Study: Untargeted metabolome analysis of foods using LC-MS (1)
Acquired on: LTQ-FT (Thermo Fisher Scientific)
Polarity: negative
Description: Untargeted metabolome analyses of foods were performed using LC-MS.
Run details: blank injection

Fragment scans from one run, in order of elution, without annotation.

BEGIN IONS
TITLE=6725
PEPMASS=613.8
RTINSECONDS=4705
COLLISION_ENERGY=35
175.3 12
281.8 28
292.1 7
326.8 15
327.6 5
340.2 18
345.1 17
353.2 35
371.2 14
397.6 6
443.1 25
444.3 7
447.1 54
485.1 9
495.0 21
517.3 25
530.9 38
543.1 7
550.5 11
557.5 18
567.0 50
568.1 36
570.4 18
576.3 9
577.2 7
578.1 58
580.6 45
591.6 66
595.2 89
596.0 100
597.1 21
605.3 39
613.9 16
END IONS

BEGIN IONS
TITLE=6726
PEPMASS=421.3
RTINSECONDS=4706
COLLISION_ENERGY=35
136.8 5
208.8 10
218.9 3
237.0 10
239.1 9
271.1 5
283.5 10
288.7 4
289.3 3
325.1 53
333.2 9
336.9 18
337.6 8
339.4 25
341.2 21
343.3 7
353.4 10
357.5 100
373.2 3
375.0 40
377.6 28
378.4 3
383.2 10
384.2 4
385.2 7
386.5 13
393.7 13
401.1 3
403.1 88
END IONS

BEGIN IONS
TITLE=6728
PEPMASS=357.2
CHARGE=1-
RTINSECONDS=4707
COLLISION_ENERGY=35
171.1 3
183.2 1
201.2 2
212.9 1
215.1 1
227.2 1
229.2 2
255.3 1
257.3 3
269.2 2
271.2 2
283.3 2
285.2 1
295.2 1
297.3 5
299.0 2
301.3 1
311.0 2
313.3 5
322.0 3
323.4 10
325.2 3
329.2 2
339.3 100
340.3 2
341.2 18
END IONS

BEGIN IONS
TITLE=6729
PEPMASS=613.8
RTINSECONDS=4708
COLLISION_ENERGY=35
283.2 62
286.9 21
293.1 39
330.8 24
337.4 18
346.1 26
352.4 17
373.7 17
375.5 19
413.9 19
415.2 20
457.6 37
476.1 79
515.9 43
518.0 27
524.5 22
525.5 41
534.5 24
542.9 18
546.0 32
547.0 16
549.2 41
553.9 23
555.6 40
564.8 40
567.0 56
567.8 67
577.9 27
581.9 54
585.1 34
585.9 22
591.3 64
595.3 100
596.3 44
605.0 48
607.3 23
END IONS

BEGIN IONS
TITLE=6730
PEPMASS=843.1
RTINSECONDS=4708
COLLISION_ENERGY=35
459.5 19
518.1 13
547.2 18
654.6 13
717.2 3
742.0 7
746.3 6
769.3 19
786.4 100
792.3 4
795.2 6
796.7 24
801.5 8
823.9 41
825.0 24
END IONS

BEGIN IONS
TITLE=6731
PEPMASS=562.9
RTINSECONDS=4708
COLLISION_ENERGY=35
262.9 5
294.0 3
318.0 11
337.0 4
410.6 6
414.6 17
427.0 11
435.8 4
445.6 12
447.9 8
462.7 4
466.2 14
468.4 8
477.2 9
484.3 2
489.4 9
492.4 5
495.2 15
498.5 8
501.6 14
514.7 10
516.4 100
517.2 28
518.2 10
519.2 50
520.8 20
527.4 3
533.2 18
541.3 8
544.2 33
545.5 19
549.2 16
550.0 8
553.5 6
554.4 11
555.3 7
END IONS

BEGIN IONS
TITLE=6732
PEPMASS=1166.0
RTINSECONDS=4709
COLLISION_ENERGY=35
724.1 4
881.1 3
906.0 10
1006.1 100
1071.5 4
1089.4 1
1140.8 8
1147.3 2
1150.7 1
END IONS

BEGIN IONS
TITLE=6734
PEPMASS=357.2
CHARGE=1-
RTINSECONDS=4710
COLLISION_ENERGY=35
171.0 1
229.2 1
243.1 2
257.2 4
261.2 1
271.3 1
285.4 2
297.3 1
299.3 2
311.0 3
313.2 3
321.2 2
323.4 7
325.4 2
339.3 100
340.4 1
341.3 10
END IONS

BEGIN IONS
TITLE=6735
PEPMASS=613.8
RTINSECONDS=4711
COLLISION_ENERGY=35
231.1 13
250.0 23
279.1 8
283.1 22
305.4 14
337.1 14
354.5 21
355.2 25
380.1 8
385.9 15
413.0 17
426.0 28
435.1 45
444.6 11
483.8 20
497.2 23
511.0 10
521.2 8
534.1 9
535.1 27
541.3 8
545.3 52
567.3 19
568.4 15
570.2 11
575.1 35
585.2 15
590.2 8
591.1 35
594.5 19
595.3 100
596.4 44
597.5 19
604.2 26
608.4 10
612.3 28
END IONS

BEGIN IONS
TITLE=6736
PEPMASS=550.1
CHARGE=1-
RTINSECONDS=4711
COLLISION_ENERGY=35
166.9 7
201.7 19
219.9 80
225.2 8
255.3 2
265.2 5
285.3 4
293.0 4
306.4 4
309.1 4
336.8 3
351.1 7
372.9 9
386.1 8
400.4 3
445.2 3
454.2 100
462.2 6
486.3 5
489.4 5
490.1 3
504.2 9
505.0 6
505.9 17
512.3 13
513.3 10
514.2 43
515.5 5
526.3 5
532.3 31
533.2 5
535.6 9
END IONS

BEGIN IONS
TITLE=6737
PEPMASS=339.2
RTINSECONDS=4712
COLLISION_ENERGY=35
98.9 1
146.8 3
159.0 1
169.9 1
181.1 1
183.0 30
184.1 3
197.1 2
212.2 2
237.3 1
243.3 3
255.1 2
259.2 2
271.3 1
275.4 2
289.2 1
291.1 3
293.3 2
295.2 13
297.1 1
303.1 4
311.2 5
321.3 100
323.3 19
339.1 3
END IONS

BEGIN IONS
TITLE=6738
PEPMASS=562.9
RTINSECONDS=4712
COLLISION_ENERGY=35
205.1 16
263.7 19
279.4 9
306.8 13
373.3 10
378.7 8
420.6 49
421.8 29
466.3 25
467.3 26
471.5 9
473.3 6
475.5 6
477.1 8
477.8 8
483.8 9
489.2 9
501.0 16
501.6 13
505.2 31
516.1 100
517.1 47
519.1 61
527.4 9
533.3 36
535.0 8
544.3 58
545.3 41
547.0 22
554.0 56
562.8 10
END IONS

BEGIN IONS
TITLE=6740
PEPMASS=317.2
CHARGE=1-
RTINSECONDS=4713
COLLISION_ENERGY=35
299.3 100
301.2 3
END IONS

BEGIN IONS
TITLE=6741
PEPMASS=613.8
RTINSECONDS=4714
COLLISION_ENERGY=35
224.1 15
280.9 18
299.0 18
317.0 8
369.1 14
384.2 13
391.1 9
393.2 7
400.3 23
462.3 15
491.5 17
507.4 12
509.0 18
515.2 7
516.6 42
526.5 7
549.4 8
559.9 14
567.5 17
569.3 6
578.2 100
586.3 24
595.1 13
595.8 14
599.3 22
604.7 63
END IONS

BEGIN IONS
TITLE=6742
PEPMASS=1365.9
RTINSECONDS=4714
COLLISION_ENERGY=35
1243.7 16
1262.8 100
1272.0 14
1346.8 9
1363.4 9
END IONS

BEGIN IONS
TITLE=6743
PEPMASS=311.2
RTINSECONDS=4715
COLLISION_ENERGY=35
129.0 1
143.0 2
169.5 1
182.9 100
184.0 15
185.1 1
195.2 2
197.0 6
198.3 2
211.0 3
212.0 2
218.9 1
220.1 2
223.1 1
225.1 3
239.3 4
240.0 1
241.1 1
247.0 2
249.2 6
251.3 2
253.3 2
254.3 1
267.2 15
268.3 2
269.4 5
275.5 3
283.3 3
293.2 81
294.1 4
311.3 20
END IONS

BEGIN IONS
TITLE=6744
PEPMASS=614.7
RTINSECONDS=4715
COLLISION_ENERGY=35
228.0 16
263.2 12
387.8 15
403.6 15
448.6 10
466.6 33
493.6 12
505.2 9
518.4 44
524.1 13
524.8 6
527.3 33
534.2 7
542.9 23
546.0 6
547.2 11
568.1 5
568.8 16
570.6 28
571.4 45
572.3 28
573.8 45
578.3 9
594.1 35
596.1 100
597.0 11
600.1 7
END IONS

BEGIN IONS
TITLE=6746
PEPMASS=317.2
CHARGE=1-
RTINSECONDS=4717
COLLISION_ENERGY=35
299.3 100
301.2 2
END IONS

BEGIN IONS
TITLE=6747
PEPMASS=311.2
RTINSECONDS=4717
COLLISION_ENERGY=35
92.7 1
98.9 2
169.7 3
171.2 2
183.0 100
184.1 20
197.2 6
198.1 5
209.3 1
213.0 1
217.1 2
225.0 3
226.1 3
231.5 2
239.2 8
241.3 7
247.3 6
248.3 2
249.2 8
251.1 3
253.2 3
264.9 6
267.3 16
267.9 1
269.2 1
273.1 1
281.3 2
283.2 2
292.3 3
293.2 68
295.3 2
311.2 13
END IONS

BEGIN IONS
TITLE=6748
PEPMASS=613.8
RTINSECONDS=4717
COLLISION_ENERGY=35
299.9 16
398.9 15
401.8 28
468.6 38
478.1 8
508.4 13
517.4 53
522.5 25
525.2 40
536.4 29
540.7 16
546.1 31
552.4 48
567.2 100
568.5 16
569.6 9
577.4 9
578.2 9
581.3 31
585.1 10
591.7 76
596.0 83
597.5 29
604.7 86
605.7 33
END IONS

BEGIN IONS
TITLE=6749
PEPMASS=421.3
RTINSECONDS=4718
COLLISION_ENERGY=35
215.3 5
225.0 6
241.1 15
271.2 4
273.1 13
283.1 3
285.3 13
293.1 11
306.9 10
321.1 8
325.3 51
330.7 4
334.1 8
339.4 13
341.2 17
343.3 21
347.9 7
355.1 3
357.4 100
359.1 15
363.7 9
365.0 5
373.1 3
374.0 8
375.3 59
376.1 6
377.0 23
378.0 16
383.4 3
389.0 5
403.3 56
404.1 17
404.9 3
412.5 8
END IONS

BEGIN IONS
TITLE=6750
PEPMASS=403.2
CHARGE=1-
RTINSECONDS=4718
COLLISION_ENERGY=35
163.0 7
191.2 9
229.1 8
230.8 10
247.9 3
255.2 4
257.0 3
288.7 9
309.2 26
310.4 3
316.9 8
324.9 4
331.1 14
335.0 17
339.3 47
341.5 8
357.1 100
357.9 11
358.7 12
359.7 7
361.0 5
362.2 4
367.4 21
369.2 14
371.8 52
372.9 6
373.6 16
374.8 6
381.0 3
385.0 71
385.6 52
387.6 5
END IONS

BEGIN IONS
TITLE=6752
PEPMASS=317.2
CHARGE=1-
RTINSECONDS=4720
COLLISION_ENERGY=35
299.3 100
301.3 3
END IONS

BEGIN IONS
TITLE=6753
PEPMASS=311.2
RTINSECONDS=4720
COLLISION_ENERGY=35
113.2 2
127.3 1
157.0 3
164.9 1
170.1 5
183.1 100
184.0 21
195.1 1
197.0 8
198.1 4
211.2 3
212.1 2
221.1 1
224.1 1
225.2 4
227.1 2
237.2 2
239.2 4
241.5 1
247.2 3
249.2 4
251.1 3
253.4 3
255.3 1
267.3 16
273.3 3
275.3 3
291.3 2
293.2 81
294.1 2
295.3 4
311.2 15
END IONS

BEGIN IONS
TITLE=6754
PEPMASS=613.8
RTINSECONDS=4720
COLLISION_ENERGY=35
266.1 30
282.8 25
296.0 30
298.9 34
313.4 11
366.5 43
458.2 10
499.3 48
517.5 29
519.2 14
536.5 13
544.3 34
546.2 36
547.0 17
557.0 20
567.5 24
568.2 16
568.9 26
570.9 37
575.1 12
576.4 22
581.6 59
585.9 15
595.1 55
596.0 100
596.8 9
END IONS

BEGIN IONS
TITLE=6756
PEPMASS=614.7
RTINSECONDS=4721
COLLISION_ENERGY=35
329.0 37
401.4 18
402.1 11
402.9 18
413.2 14
419.3 29
457.2 22
518.2 23
546.1 62
554.1 67
557.2 24
568.1 60
569.4 30
570.4 25
571.3 37
576.5 18
579.5 54
580.1 100
582.8 19
585.2 12
586.4 27
593.9 26
596.2 20
597.1 32
600.3 23
605.2 56
606.4 12
609.0 12
END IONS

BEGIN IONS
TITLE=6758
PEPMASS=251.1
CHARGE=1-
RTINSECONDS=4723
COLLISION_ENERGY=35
82.9 2
125.1 3
135.1 3
149.1 2
165.1 11
169.1 5
180.1 10
181.0 2
194.1 6
195.3 2
205.0 9
207.0 31
208.1 17
209.2 25
215.2 2
222.0 7
223.0 16
230.8 1
232.7 5
233.4 6
235.2 2
251.2 100
END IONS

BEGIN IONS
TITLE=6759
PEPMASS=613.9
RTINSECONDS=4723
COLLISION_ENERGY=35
221.3 15
224.1 27
255.2 6
263.2 11
313.0 39
315.3 6
327.6 11
355.2 13
399.3 6
432.3 22
455.4 54
487.2 16
493.5 14
498.0 17
507.5 10
511.3 27
516.6 5
523.5 14
542.2 10
553.8 19
556.3 9
567.3 100
568.0 17
569.1 13
570.2 13
577.2 14
578.7 23
586.0 5
594.5 82
595.7 51
596.3 38
599.8 7
604.3 65
END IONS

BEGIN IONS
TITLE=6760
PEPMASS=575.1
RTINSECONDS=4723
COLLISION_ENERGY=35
244.0 2
307.7 2
419.0 3
429.3 8
432.1 2
457.4 8
467.2 2
479.5 4
482.6 4
483.7 6
487.0 2
495.6 2
501.2 12
506.2 3
510.2 2
513.2 2
519.2 3
529.1 15
531.3 100
537.2 2
538.2 1
539.5 6
546.7 1
547.5 5
557.5 5
566.5 3
END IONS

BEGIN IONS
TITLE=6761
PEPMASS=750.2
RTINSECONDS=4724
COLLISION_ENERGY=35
309.5 18
390.0 27
408.1 12
419.4 69
495.3 13
496.2 13
497.7 18
524.2 10
526.4 29
604.8 16
644.2 36
645.6 10
660.6 17
671.6 33
689.2 21
704.1 100
705.2 10
706.3 12
713.8 52
714.4 41
718.0 11
730.7 13
732.0 52
733.3 8
733.9 63
735.4 91
END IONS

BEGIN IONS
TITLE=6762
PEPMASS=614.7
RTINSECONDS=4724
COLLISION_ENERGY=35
311.1 3
361.0 11
375.4 4
402.3 6
418.0 5
430.1 3
458.2 8
469.2 2
518.4 13
519.1 4
521.9 10
524.9 4
534.1 3
539.4 6
542.4 2
546.5 5
556.4 5
568.4 100
570.0 38
571.0 42
572.9 4
578.5 5
587.9 10
591.5 65
593.3 14
593.9 10
596.2 50
597.4 9
598.8 24
605.3 3
END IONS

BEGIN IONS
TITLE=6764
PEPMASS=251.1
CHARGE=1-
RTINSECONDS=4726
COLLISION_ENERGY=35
96.8 3
141.0 1
152.8 3
169.3 2
170.1 4
185.3 3
188.9 1
191.2 1
192.2 2
195.1 6
206.4 1
207.2 3
208.1 2
209.2 30
215.0 4
221.0 1
222.2 3
223.1 8
233.2 3
235.1 1
251.2 100
END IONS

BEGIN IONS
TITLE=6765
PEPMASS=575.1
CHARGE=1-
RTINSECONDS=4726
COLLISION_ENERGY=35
245.2 3
247.1 1
321.4 1
335.3 1
339.5 4
349.2 3
377.5 1
428.9 2
441.1 1
475.2 7
478.3 6
479.7 6
485.1 2
498.4 2
500.5 5
501.2 7
502.9 2
518.8 4
520.6 1
529.0 20
531.2 100
545.4 5
548.2 6
552.4 3
557.3 21
559.3 2
565.9 6
566.6 1
END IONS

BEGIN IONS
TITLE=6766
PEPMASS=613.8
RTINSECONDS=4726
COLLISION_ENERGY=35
187.1 4
265.3 8
339.0 8
372.0 3
383.4 14
397.6 6
405.6 5
407.2 5
433.4 12
441.6 3
467.3 17
470.1 20
478.1 14
490.2 4
506.4 6
514.2 8
515.4 6
521.0 6
526.6 7
545.3 6
554.9 5
567.1 4
568.3 19
569.2 10
570.6 3
577.2 45
584.6 7
590.4 4
595.9 100
596.5 8
597.6 5
604.3 22
605.0 5
609.3 6
613.8 7
END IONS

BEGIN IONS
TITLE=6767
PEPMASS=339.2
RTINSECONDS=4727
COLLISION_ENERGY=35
183.0 28
183.9 4
197.1 1
225.1 1
225.9 1
239.0 1
245.8 2
271.3 2
291.3 3
293.7 1
295.1 9
295.9 1
297.4 1
302.9 2
311.4 1
321.3 100
322.1 2
323.2 22
339.2 3
END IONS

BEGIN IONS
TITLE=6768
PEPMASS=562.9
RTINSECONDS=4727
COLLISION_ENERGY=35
187.1 8
208.0 5
222.0 11
267.3 7
280.3 7
307.4 17
351.9 7
402.2 19
409.1 7
412.0 13
415.4 19
421.4 10
448.4 14
466.1 23
473.4 7
481.0 5
494.1 4
500.4 29
505.0 15
510.9 30
516.1 100
517.3 40
518.9 60
519.6 58
526.3 35
540.5 13
544.0 43
544.6 15
545.4 8
553.7 40
559.1 13
END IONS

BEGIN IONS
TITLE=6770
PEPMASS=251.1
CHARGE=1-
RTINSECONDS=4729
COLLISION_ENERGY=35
111.2 1
122.9 3
130.2 4
144.9 3
149.4 4
161.0 6
169.0 5
173.9 1
183.3 4
185.0 5
193.0 3
194.0 3
195.1 1
197.3 6
207.0 44
207.9 19
209.2 15
215.2 6
222.1 12
223.1 14
231.1 3
233.1 22
235.0 7
251.0 100
END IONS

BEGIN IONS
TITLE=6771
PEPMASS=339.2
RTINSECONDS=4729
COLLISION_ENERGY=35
141.3 1
143.3 1
159.0 1
170.0 3
183.0 18
183.9 2
197.0 3
225.2 1
247.0 1
271.0 1
275.2 2
277.2 1
279.2 2
282.5 3
289.3 1
291.3 3
293.1 2
295.2 6
295.9 2
321.2 100
322.1 6
323.3 19
339.6 4
END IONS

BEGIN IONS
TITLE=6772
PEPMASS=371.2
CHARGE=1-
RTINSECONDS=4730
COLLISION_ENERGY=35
186.7 2
187.3 1
202.8 1
214.8 2
243.2 1
257.2 2
271.2 3
285.0 2
287.3 1
309.2 1
325.2 1
327.1 10
328.9 2
335.2 5
341.2 4
343.2 2
353.3 100
355.4 7
357.3 3
END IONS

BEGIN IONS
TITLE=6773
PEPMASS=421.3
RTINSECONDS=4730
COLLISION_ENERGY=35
183.2 6
215.1 15
231.9 12
259.2 13
271.3 4
278.6 5
293.4 4
320.9 14
325.2 50
327.2 12
337.2 12
339.3 37
341.4 4
343.3 4
349.4 9
352.5 21
353.6 13
354.2 16
355.2 20
357.3 70
358.9 8
360.0 7
363.0 9
375.2 76
377.1 60
378.5 16
385.2 34
386.3 4
393.2 9
394.9 16
402.2 16
403.5 100
404.3 6
405.4 5
412.8 6
419.1 15
END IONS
